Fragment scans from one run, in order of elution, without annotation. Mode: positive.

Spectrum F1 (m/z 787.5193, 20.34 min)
# strong
787.5189
# weak
240.1015,198.9757,195.0043,182.0586

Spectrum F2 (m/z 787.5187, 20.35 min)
# strong
787.5184
# weak
240.1007,182.0588

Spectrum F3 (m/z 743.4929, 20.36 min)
# strong
743.4929
# medium
195.0034
# weak
575.5051,265.9620,226.9522

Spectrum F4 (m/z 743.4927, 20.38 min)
# strong
743.4929
# medium
195.0034
# weak
575.5033,265.9637,226.9521

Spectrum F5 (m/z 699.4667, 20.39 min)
# strong
699.4666
# medium
226.9519
# weak
362.9272

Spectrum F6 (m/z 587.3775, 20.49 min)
# strong
587.3773
# medium
586.3697
# weak
586.8718

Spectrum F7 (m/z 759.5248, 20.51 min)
# strong
759.5233
# weak
226.9515

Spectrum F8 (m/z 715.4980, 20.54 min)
# strong
715.4969
# weak
575.5032,226.9526

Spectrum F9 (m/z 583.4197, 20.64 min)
# strong
583.4188
# weak
242.9245

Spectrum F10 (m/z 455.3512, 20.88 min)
# strong
455.3513
# medium
413.2685
# weak
414.2697,301.1429

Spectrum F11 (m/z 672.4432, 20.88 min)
# strong
672.4426
# weak
670.9308,670.4210,637.4018,265.9642,129.9882

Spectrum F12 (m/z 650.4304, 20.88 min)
# strong
650.4299
# weak
648.9141,648.4159,615.3887

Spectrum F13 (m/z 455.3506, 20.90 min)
# strong
455.3513
# weak
413.2671

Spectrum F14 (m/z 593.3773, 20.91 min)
# strong
593.3781
# weak
592.8929,592.3886

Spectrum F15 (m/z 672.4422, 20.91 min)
# strong
672.4427
# weak
670.4219,637.9036,637.4017,265.9637,226.9510

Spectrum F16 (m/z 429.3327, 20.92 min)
# strong
429.3326
# medium
226.9517,158.9636,90.9770

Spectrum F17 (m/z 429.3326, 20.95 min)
# strong
429.3319
# medium
226.9523,158.9646
# weak
90.9772

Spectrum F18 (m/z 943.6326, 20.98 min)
# strong
943.6322
# weak
941.6547,90.9766

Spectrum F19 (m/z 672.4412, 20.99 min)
# strong
672.4421
# weak
670.4214,265.9633,226.9517,90.9767

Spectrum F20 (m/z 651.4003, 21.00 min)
# strong
651.4013,649.4581
# medium
649.4236,616.4288,615.4232

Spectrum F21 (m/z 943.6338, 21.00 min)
# strong
943.6328
# medium
941.6521

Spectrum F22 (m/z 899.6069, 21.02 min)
# strong
899.6074
# weak
226.9513

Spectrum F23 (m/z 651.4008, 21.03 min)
# strong
651.4015,649.4594
# medium
649.4230,615.4240
# weak
616.4267,242.9262

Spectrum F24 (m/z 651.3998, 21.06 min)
# strong
651.4023,649.4588
# medium
649.4229,615.4237
# weak
649.3939,616.4290,311.2961,226.9518

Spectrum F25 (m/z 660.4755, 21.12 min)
# strong
660.4763
# weak
521.4592

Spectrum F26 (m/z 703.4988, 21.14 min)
# strong
703.4977
# medium
226.9521
# weak
701.9506,701.5817,701.4470,672.4376,423.3601,362.9283,90.9771,70.0649

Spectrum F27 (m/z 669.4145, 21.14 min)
# strong
669.4139
# weak
667.4006,253.0475,226.9511

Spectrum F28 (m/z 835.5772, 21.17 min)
# strong
835.5768
# weak
833.5581,430.9135,362.9277,226.9523,90.9766

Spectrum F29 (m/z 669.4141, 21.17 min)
# strong
669.4138
# weak
667.4293,667.3973,666.9269,253.0487

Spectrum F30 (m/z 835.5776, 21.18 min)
# strong
835.5773
# weak
833.5621,551.3094,430.9162,362.9282,294.9402,226.9519,90.9774

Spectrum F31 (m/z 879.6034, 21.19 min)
# strong
879.6022
# weak
877.5889,595.3328,226.9522,90.9770

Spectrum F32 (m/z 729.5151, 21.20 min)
# strong
729.5132
# weak
694.4518

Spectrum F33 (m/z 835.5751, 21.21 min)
# strong
835.5762
# weak
833.5576,551.3035,430.9155,362.9279,226.9518,90.9770

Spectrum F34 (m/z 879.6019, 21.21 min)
# strong
879.6031
# weak
877.5865,595.3334,226.9509

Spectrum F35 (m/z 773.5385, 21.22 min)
# strong
773.5386
# medium
226.9523
# weak
719.6290,362.9278,90.9775

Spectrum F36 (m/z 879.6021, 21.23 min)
# strong
879.6010
# weak
877.5822,595.3298,265.9636,226.9505,90.9775

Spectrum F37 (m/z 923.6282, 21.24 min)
# strong
923.6281
# weak
921.6141,639.3571

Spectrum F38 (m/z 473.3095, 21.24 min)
# strong
473.3091
# weak
200.9526

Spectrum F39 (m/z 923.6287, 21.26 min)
# strong
923.6292
# weak
921.6144,639.3559,226.9521

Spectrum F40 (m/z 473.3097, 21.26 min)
# strong
473.3098
# weak
473.3477,472.3006

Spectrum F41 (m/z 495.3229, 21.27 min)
# strong
495.3227
# weak
226.9522,158.9644,90.9771

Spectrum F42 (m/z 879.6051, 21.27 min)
# strong
879.6024
# medium
877.5875
# weak
265.9639,226.9519,90.9767

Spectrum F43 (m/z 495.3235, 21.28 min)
# strong
495.3234
# weak
311.2968,226.9524,90.9763

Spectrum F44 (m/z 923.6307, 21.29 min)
# strong
923.6304
# weak
921.6125,639.3581,226.9519,90.9765

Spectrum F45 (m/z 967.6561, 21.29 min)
# strong
967.6566
# weak
965.6400,683.3823

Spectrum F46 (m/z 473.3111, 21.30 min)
# strong
473.3097
# weak
473.3464,472.3016

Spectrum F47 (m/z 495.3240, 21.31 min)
# strong
495.3227
# weak
311.2949,226.9521,158.9650,90.9775

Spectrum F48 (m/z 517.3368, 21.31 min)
# strong
517.3357
# weak
311.2939,242.9255

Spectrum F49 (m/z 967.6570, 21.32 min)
# strong
967.6554
# weak
965.6379,684.3870,683.3824,90.9765

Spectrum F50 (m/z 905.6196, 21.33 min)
# strong
905.6196
# medium
226.9520,90.9771
# weak
430.9163,362.9280,158.9659

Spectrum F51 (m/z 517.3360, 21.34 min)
# strong
517.3357
# weak
311.2953,226.9523

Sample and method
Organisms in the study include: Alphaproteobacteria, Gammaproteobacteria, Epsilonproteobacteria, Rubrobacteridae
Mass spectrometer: maXis
Preparation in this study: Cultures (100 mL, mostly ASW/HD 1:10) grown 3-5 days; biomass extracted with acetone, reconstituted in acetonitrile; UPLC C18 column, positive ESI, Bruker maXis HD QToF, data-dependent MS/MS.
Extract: acetone extract of biomass
Material: bacterial cells
Method: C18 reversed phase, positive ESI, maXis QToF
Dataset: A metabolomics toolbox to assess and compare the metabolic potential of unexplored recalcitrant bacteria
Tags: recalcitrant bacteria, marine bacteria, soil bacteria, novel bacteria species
